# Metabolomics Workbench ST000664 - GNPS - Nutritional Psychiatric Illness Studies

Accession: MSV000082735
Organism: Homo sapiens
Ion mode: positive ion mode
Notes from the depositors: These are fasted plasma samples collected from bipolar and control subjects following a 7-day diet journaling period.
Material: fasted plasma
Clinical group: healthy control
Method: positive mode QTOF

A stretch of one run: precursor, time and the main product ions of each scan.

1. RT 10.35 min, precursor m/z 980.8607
m/z 100.113;7,184.072;1,577.520;1,600.500;1,601.512;1,602.517;1,602.532;1,626.505;1,698.508;1,786.594;11,822.738;1,905.761;1,920.712;1,945.838;1,954.753;1,963.788;1,977.722;1,980.854;100

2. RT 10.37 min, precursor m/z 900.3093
m/z 287.237;7,313.273;9,314.278;5,339.288;7,575.501;19,576.505;34,577.517;57,578.521;100,579.525;22,599.500;35,600.504;73,601.516;46,602.521;70,603.529;22,604.539;25,625.518;20,626.521;54,627.524;16,864.751;7,882.760;59,883.760;27,900.309;12

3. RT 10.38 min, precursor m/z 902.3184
m/z 575.494;2,576.507;2,577.500;3,577.521;2,578.501;2,578.521;6,579.522;8,580.528;5,596.858;4,597.862;55,598.864;3,600.504;4,601.509;8,602.517;8,603.518;6,604.527;7,606.546;3,613.887;33,627.522;6,628.520;4,884.772;10,902.321;100

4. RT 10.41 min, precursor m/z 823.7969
m/z 522.458;4,523.472;42,524.475;67,549.487;64,550.490;100,551.502;17,552.506;34,577.518;33,578.521;70,806.730;4,821.107;2

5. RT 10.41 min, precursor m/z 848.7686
m/z 237.222;2,239.237;5,263.237;5,265.253;4,313.274;6,339.289;2,547.470;9,549.483;89,551.499;66,573.660;3,575.498;100,577.073;5,577.513;64,603.530;45,813.727;3,831.739;14,846.045;6,848.763;46

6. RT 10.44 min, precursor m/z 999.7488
m/z 100.112;5,116.969;4,143.118;3,195.036;100,549.508;2,601.513;3,624.499;2,651.526;2,654.536;3,654.555;2,879.727;4,929.769;9,939.748;5,982.721;4,982.798;5,999.761;95

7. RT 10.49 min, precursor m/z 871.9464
m/z 523.461;14,537.488;28,549.497;16,550.485;16,565.528;15,572.475;51,572.570;100,574.482;34,574.561;17,574.592;66,575.490;54,576.499;47,577.522;15,598.494;38,598.590;23,599.497;18,600.505;21,601.512;17,813.668;23,813.695;18,854.717;31,854.749;18

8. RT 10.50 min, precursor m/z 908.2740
m/z 575.506;4,576.505;3,597.488;4,602.519;3,603.828;4,603.855;5,604.836;16,605.840;15,606.839;12,607.838;4,607.878;4,608.851;4,608.871;6,609.860;6,610.878;7,611.899;3,612.889;4,623.500;7,625.517;4,627.512;3,879.736;45,908.286;100

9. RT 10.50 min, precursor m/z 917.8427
m/z 59.063;4,611.877;5,612.884;57,613.891;100,614.895;12

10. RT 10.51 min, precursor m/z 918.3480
m/z 611.897;3,612.886;25,613.890;100,614.898;24,915.389;2,918.348;76

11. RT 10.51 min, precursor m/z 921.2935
m/z 612.882;7,613.888;28,614.892;62,615.895;100,616.898;80,617.900;3,632.858;2,918.399;3

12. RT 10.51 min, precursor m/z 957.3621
m/z 59.063;6,100.114;2,954.271;1,957.363;100

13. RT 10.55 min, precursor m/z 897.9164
m/z 552.495;11,575.506;38,576.506;19,577.522;13,589.516;100,591.531;96,598.487;11,598.581;12,599.506;19,600.501;15,600.606;36,601.520;93,603.535;54,615.532;34,617.547;13,623.509;14,624.500;14,629.556;14,829.719;11,862.788;14,880.764;10,880.836;21

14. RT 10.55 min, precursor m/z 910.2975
m/z 315.261;1,563.489;1,577.506;2,577.540;2,605.841;18,606.847;22,607.858;20,608.857;20,609.849;3,609.871;7,610.870;9,611.865;3,611.893;5,612.895;2,623.476;2,625.554;3,627.554;1,891.781;1,893.792;1,905.710;2,905.755;19,910.298;100

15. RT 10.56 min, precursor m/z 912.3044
m/z 264.276;1,565.532;1,591.534;5,606.855;2,606.924;1,607.858;17,608.857;26,609.863;22,610.875;17,611.875;12,612.881;7,613.511;1,613.893;4,614.607;1,625.518;1,627.555;1,639.511;1,829.696;1,830.732;1,894.859;3,895.764;2,912.313;100

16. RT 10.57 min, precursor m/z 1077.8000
m/z 116.969;5,184.073;2,195.036;89,883.773;4,1077.799;100

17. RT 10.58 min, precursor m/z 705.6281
m/z 59.063;30,147.124;2,161.129;5,165.161;1,175.154;2,184.073;3,189.167;1,201.157;2,203.180;4,205.190;4,219.212;2,221.231;1,229.200;1,247.237;2,259.244;3,369.351;34,705.629;100

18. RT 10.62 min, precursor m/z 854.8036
m/z 524.478;1,525.488;1,551.500;2,552.504;6,553.510;14,554.512;13,555.514;9,577.524;1,578.521;9,579.526;21,580.527;30,581.531;19,608.561;1,609.564;1,852.055;1,854.796;100

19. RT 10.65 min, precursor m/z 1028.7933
m/z 116.968;4,195.036;75,196.039;10,1028.787;100

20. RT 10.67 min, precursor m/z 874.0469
m/z 252.267;6,261.220;7,551.505;7,552.503;11,573.503;8,574.478;24,574.509;5,574.590;37,575.504;100,576.504;93,577.520;49,577.542;12,578.513;10,578.535;13,599.499;31,600.507;58,601.513;60,602.535;14,856.743;50,856.821;6,856.850;19,857.740;15

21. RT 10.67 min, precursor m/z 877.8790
m/z 239.237;2,265.253;6,266.256;3,313.274;2,339.288;3,552.505;3,575.502;16,576.505;28,577.515;82,578.518;100,579.532;15,580.534;23,603.531;65,604.534;90,605.552;3,606.549;7,842.762;2,860.774;16,874.982;7

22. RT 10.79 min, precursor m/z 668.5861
m/z 147.117;2,161.133;3,369.351;39,370.355;100,371.358;71

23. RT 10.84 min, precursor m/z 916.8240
m/z 264.268;1,575.502;2,577.515;3,579.531;3,589.516;3,591.531;3,593.551;1,601.514;4,603.529;14,605.546;4,614.618;2,615.533;6,617.546;23,619.562;9,629.549;5,631.565;2,634.650;1,643.563;3,645.576;1,898.888;11,899.799;3,916.828;100

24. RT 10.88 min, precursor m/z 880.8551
m/z 551.503;23,552.508;3,553.507;3,577.518;21,578.521;61,579.526;78,580.537;57,581.540;60,605.548;18,606.552;64,607.558;100,863.793;3,877.994;2

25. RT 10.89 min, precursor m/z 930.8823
m/z 575.503;23,577.517;19,601.518;14,603.534;62,605.549;18,629.549;40,631.564;100,633.581;42,657.581;44,659.594;6,895.808;2,913.820;17,927.856;2

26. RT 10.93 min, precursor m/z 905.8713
m/z 575.503;2,576.506;4,577.517;10,578.522;18,603.534;40,604.537;77,605.549;57,606.552;100,607.565;8,608.568;16,631.565;11,632.569;27,888.807;6,902.927;2

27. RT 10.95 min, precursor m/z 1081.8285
m/z 116.968;3,184.071;3,195.036;78,369.343;2,370.355;3,1064.944;2,1081.831;100

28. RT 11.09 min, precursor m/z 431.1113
m/z 116.968;17,134.979;3,195.036;67,237.083;100,431.111;10

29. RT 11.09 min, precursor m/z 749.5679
m/z 100.115;2,147.118;4,149.130;2,161.129;1,179.182;2,203.184;2,243.216;2,259.238;1,273.254;1,321.211;7,339.217;4,357.226;1,369.353;44,381.230;10,749.568;100

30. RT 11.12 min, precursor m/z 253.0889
m/z 59.064;44,114.953;3,116.969;66,134.979;6,152.991;3,195.037;100,253.092;11
